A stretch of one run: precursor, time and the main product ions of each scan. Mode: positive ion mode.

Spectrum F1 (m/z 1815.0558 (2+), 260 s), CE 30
strong (>30%): 286.9900 929.5145 930.5159
medium (5-30%): 283.0194 287.9940 305.0017
weak (<5%): 304.1920

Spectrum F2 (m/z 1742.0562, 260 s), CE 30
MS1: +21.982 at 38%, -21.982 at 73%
strong (>30%): 283.0187 907.5276
medium (5-30%): 575.5017 647.5023 857.5143
weak (<5%): 304.2267

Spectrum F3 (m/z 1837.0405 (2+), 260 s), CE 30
strong (>30%): 286.9904
medium (5-30%): 304.2026 929.5188 930.5180 1837.0292
weak (<5%): 287.9912 710.6816

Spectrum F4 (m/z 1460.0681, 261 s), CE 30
strong (>30%): 184.0734
medium (5-30%): 86.0964 124.9996 730.5361 1460.0620
weak (<5%): 304.2169

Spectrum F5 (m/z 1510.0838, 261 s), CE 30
strong (>30%): 184.0732
medium (5-30%): 86.0965 125.0004 730.5345 780.5460
weak (<5%): 304.1910

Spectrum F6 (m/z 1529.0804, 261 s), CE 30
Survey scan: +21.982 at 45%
strong (>30%): 184.0731
medium (5-30%): 101.7781 118.7026 241.1000 304.2046 473.1867 710.6870 917.4471 1120.2909 1127.5359

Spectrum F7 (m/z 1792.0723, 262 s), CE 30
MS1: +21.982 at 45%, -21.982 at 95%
strong (>30%): 283.0189 907.5297
medium (5-30%): 203.0527 304.2131 339.2905 625.5177 647.4995

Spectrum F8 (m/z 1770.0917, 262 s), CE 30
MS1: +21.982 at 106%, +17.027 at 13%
strong (>30%): 95.0858 339.2892 625.5192 626.5230
medium (5-30%): 81.0699 91.0543 93.0699 109.1013 304.2317 340.2940

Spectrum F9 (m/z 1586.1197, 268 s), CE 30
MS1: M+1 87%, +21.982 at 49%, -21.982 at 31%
strong (>30%): 184.0734
medium (5-30%): 86.0965 124.9997 780.5472 806.5689
weak (<5%): 304.1946 1586.1014

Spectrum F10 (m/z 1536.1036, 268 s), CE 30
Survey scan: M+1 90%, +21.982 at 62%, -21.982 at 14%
strong (>30%): 184.0734
medium (5-30%): 86.0964 124.9998 304.2007 756.5498 780.5477

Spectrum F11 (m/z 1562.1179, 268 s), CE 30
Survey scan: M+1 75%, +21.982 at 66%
strong (>30%): 184.0734
medium (5-30%): 86.0965 124.9997 756.5590 806.5717
weak (<5%): 304.2156

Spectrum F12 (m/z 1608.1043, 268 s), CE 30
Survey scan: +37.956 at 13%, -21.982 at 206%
strong (>30%): 86.0965 146.9820 619.4659 620.4684 645.4831 646.4885 802.5327 803.5328 828.5425 829.5535

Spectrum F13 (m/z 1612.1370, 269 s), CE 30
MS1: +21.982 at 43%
strong (>30%): 184.0734
medium (5-30%): 86.0964 125.0000 304.2043 806.5712

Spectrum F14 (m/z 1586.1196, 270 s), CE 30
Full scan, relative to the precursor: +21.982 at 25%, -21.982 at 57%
strong (>30%): 184.0734
medium (5-30%): 86.0964 146.9811 304.1966 712.8659 806.5660
weak (<5%): 124.9995

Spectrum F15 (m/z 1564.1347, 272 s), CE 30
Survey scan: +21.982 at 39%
strong (>30%): 184.0733
medium (5-30%): 86.0965 124.9996 782.5690

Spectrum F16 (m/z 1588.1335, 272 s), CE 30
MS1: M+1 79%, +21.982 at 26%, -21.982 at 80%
strong (>30%): 184.0733
medium (5-30%): 86.0966 125.0001 146.9821 782.5670 805.5516 806.5679
weak (<5%): 304.2245 621.4830

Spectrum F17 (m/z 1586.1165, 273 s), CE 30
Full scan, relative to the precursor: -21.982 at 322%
strong (>30%): 146.9817 621.4854 745.4806 804.5524
medium (5-30%): 86.0964 304.2042 599.5000
weak (<5%): 81.0703 95.0856 198.0901

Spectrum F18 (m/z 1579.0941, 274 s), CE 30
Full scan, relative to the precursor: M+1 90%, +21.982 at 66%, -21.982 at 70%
strong (>30%): 146.9818 621.4839 745.4766 804.5524
medium (5-30%): 86.0965 304.1852 304.2221 712.7612
weak (<5%): 81.7597 969.1519

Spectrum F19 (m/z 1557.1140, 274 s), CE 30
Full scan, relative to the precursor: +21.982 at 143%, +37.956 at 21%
strong (>30%): 184.0736
medium (5-30%): 86.0966 304.2267 782.5659
weak (<5%): 713.1906

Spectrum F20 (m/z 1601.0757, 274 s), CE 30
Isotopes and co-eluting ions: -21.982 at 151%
strong (>30%): 146.9816 621.4864 804.5519
medium (5-30%): 81.0698 86.0963 304.2273 599.5023 710.8052 745.4771 819.5118

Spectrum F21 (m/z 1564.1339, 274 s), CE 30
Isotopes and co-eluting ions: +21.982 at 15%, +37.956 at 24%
strong (>30%): 184.0734
medium (5-30%): 86.0965 124.9998 782.5692

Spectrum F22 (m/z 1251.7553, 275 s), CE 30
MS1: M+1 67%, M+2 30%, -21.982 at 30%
strong (>30%): 886.6197 1251.7526
medium (5-30%): 304.1949 1048.6598
weak (<5%): 101.1241 139.0789 365.1076 388.1237 724.5670 943.7902

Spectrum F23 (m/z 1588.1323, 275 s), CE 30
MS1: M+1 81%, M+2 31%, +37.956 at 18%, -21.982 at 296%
strong (>30%): 184.0734
medium (5-30%): 86.0964 304.2191 782.5635 806.5619

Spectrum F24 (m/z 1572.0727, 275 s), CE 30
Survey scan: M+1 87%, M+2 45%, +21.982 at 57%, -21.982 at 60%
strong (>30%): 339.2911 459.2490 797.5387
medium (5-30%): 97.6870 120.9661 184.0730 292.9206 304.1945 304.2354 712.2010

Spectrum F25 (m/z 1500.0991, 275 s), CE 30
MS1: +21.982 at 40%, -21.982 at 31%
strong (>30%): 542.4908 666.4827 725.5565
medium (5-30%): 86.0965 146.9815 184.0738 304.2079

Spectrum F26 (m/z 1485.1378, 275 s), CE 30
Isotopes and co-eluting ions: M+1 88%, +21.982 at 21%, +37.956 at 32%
strong (>30%): 184.0734
medium (5-30%): 86.0965 124.9998 703.5768 782.5700

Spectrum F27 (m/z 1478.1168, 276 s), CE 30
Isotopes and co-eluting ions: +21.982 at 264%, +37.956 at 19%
strong (>30%): 184.0734
medium (5-30%): 86.0963
weak (<5%): 304.1909

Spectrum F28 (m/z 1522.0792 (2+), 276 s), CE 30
strong (>30%): 542.4896 666.4824 725.5568 1522.0762
medium (5-30%): 86.0963 146.9818 184.0734 304.1967 304.2303 819.5082

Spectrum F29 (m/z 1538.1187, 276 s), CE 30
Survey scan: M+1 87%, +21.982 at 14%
strong (>30%): 184.0734
medium (5-30%): 86.0966 124.9999 756.5517 782.5705
weak (<5%): 1538.1013

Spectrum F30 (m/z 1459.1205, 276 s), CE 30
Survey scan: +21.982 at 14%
strong (>30%): 184.0733
medium (5-30%): 86.0964 124.9999 703.5755 756.5530

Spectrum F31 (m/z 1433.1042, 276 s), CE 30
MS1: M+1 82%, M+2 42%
strong (>30%): 184.0733
medium (5-30%): 86.0965 703.5756 730.5371
weak (<5%): 124.9999

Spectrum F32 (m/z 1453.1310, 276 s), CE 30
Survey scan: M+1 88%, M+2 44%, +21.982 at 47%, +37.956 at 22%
strong (>30%): 184.0734
medium (5-30%): 86.0965 125.0000 703.5759 750.5636

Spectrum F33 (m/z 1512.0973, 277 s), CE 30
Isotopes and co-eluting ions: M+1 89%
strong (>30%): 184.0733
medium (5-30%): 86.0965 756.5533
weak (<5%): 124.9999 1512.0951

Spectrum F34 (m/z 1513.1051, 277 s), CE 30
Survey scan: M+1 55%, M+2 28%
strong (>30%): 184.0734
medium (5-30%): 86.0964 124.9998 185.0769 756.5519 757.5534
weak (<5%): 1513.1047

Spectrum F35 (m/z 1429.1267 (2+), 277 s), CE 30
strong (>30%): 86.0964 542.4908 543.4936 666.4830 667.4868 725.5571 726.5598 1429.1266
medium (5-30%): 146.9818 198.0894

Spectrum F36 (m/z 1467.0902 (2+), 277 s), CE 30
strong (>30%): 184.0735
medium (5-30%): 86.0965 304.2039 703.5757

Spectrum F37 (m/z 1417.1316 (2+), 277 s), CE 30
strong (>30%): 184.0734
medium (5-30%): 86.0965 125.0000 304.2217 542.4890 666.4849 703.5735 725.5572 726.5582 1429.1006

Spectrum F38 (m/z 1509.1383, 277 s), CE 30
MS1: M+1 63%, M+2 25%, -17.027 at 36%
strong (>30%): 184.0733
medium (5-30%): 86.0963 304.1936 713.8436 806.5664
weak (<5%): 125.0000 725.5594

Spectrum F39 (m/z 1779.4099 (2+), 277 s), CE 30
strong (>30%): 542.4911 666.4828 725.5569 726.5581
medium (5-30%): 86.0964 146.9817 543.4934 667.4849 1428.1221 1429.1300

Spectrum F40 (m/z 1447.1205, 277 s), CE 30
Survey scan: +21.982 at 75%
strong (>30%): 184.0734
medium (5-30%): 86.0964 124.9998 703.5776 744.5543

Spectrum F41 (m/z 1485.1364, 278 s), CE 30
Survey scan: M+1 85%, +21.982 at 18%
strong (>30%): 184.0734
medium (5-30%): 86.0965 703.5748 782.5660
weak (<5%): 124.9997

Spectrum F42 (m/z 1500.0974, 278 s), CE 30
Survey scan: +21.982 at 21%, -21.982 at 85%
strong (>30%): 86.0966 184.0732 542.4898 666.4865 725.5579
medium (5-30%): 146.9817 304.1978 712.5222 744.5519
weak (<5%): 142.0766

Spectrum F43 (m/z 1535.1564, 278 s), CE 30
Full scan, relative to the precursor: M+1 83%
strong (>30%): 184.0734
medium (5-30%): 86.0964 124.9995 304.2147 703.5710 832.5916

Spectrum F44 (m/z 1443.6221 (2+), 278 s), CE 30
strong (>30%): 184.0734
medium (5-30%): 86.0965 104.1072 304.1971 542.4896 543.4919 666.4801 682.4605 725.5596 741.5365

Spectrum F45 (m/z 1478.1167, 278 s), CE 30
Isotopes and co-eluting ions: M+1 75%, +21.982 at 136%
strong (>30%): 184.0735
medium (5-30%): 86.0966 304.1918 304.2313 542.4908 713.8117
weak (<5%): 104.1070 349.4137 457.0149 1168.0399

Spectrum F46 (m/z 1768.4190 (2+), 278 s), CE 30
strong (>30%): 184.0734
medium (5-30%): 86.0964 304.2174 542.4905 543.4967 666.4842 667.4846 703.5714 725.5532 726.5549

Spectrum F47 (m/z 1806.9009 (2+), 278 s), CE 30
strong (>30%): 86.0965 184.0736 542.4900 543.4954 666.4816 725.5581 726.5602
medium (5-30%): 146.9817 667.4867 778.5333

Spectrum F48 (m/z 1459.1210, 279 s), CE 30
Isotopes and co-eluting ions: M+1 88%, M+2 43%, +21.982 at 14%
strong (>30%): 184.0733
medium (5-30%): 86.0964 124.9998 756.5538
weak (<5%): 703.5745

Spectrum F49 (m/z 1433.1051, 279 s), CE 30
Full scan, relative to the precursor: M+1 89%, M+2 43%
strong (>30%): 184.0734
medium (5-30%): 86.0965 124.9999 703.5759 730.5384

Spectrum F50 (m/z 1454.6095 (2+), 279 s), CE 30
strong (>30%): 86.0964 184.0733 542.4898 666.4825 725.5568
medium (5-30%): 146.9818 543.4939 667.4838 726.5630 752.5198

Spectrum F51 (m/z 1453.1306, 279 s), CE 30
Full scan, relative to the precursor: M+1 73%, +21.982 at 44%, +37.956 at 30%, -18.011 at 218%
strong (>30%): 184.0735
medium (5-30%): 86.0966 124.9997 703.5733 750.5614

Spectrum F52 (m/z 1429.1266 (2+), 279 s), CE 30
strong (>30%): 86.0965 542.4908 543.4940 666.4830 667.4863 725.5571 726.5599 1429.1277
medium (5-30%): 146.9819 198.0888

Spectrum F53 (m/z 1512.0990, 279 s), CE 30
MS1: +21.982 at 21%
strong (>30%): 184.0734
medium (5-30%): 86.0965 304.2129 756.5511
weak (<5%): 124.9998 1512.0825

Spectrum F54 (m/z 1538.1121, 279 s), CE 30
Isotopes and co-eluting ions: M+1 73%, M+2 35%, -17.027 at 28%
strong (>30%): 184.0733
medium (5-30%): 86.0965 125.0001 542.4896 666.4843 725.5522 756.5514 782.5618 1538.1028

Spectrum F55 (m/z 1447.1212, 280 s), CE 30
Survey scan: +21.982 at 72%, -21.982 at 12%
strong (>30%): 184.0735
medium (5-30%): 86.0964 185.0768 304.2114

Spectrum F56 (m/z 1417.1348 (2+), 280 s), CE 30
strong (>30%): 184.0733
medium (5-30%): 86.0964 104.1074 304.2066 482.8578 542.4901 725.5582 726.5536 1851.5536
weak (<5%): 80.8435

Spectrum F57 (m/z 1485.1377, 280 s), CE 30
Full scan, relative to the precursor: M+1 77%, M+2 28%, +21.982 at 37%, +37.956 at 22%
strong (>30%): 184.0734
medium (5-30%): 86.0965 124.9997 703.5753 782.5693

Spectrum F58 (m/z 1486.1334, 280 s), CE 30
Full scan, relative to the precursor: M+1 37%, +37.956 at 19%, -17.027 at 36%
strong (>30%): 184.0734
medium (5-30%): 86.0965 125.0000 542.4890 725.5557
weak (<5%): 185.0759 782.5632

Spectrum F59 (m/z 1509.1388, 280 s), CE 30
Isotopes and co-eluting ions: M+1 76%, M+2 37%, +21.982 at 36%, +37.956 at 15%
strong (>30%): 184.0734
medium (5-30%): 86.0964 124.9995 146.9816 304.2129 542.4850 725.5527 806.5588

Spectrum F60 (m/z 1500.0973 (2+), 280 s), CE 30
strong (>30%): 184.0733 304.2056 542.4874 666.4818 725.5558
medium (5-30%): 86.0964 146.9825 310.8586 437.6300 529.1119

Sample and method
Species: Homo sapiens
Mass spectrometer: Thermo Q Exactive HF hybrid Orbitrap
This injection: genotype: HADHA knockout; mass range: highmz; time: 6 days; method: reversed phase C18, positive mode; material: iPSC-derived cardiomyocytes; treatment: fatty acid supplementation
Dataset: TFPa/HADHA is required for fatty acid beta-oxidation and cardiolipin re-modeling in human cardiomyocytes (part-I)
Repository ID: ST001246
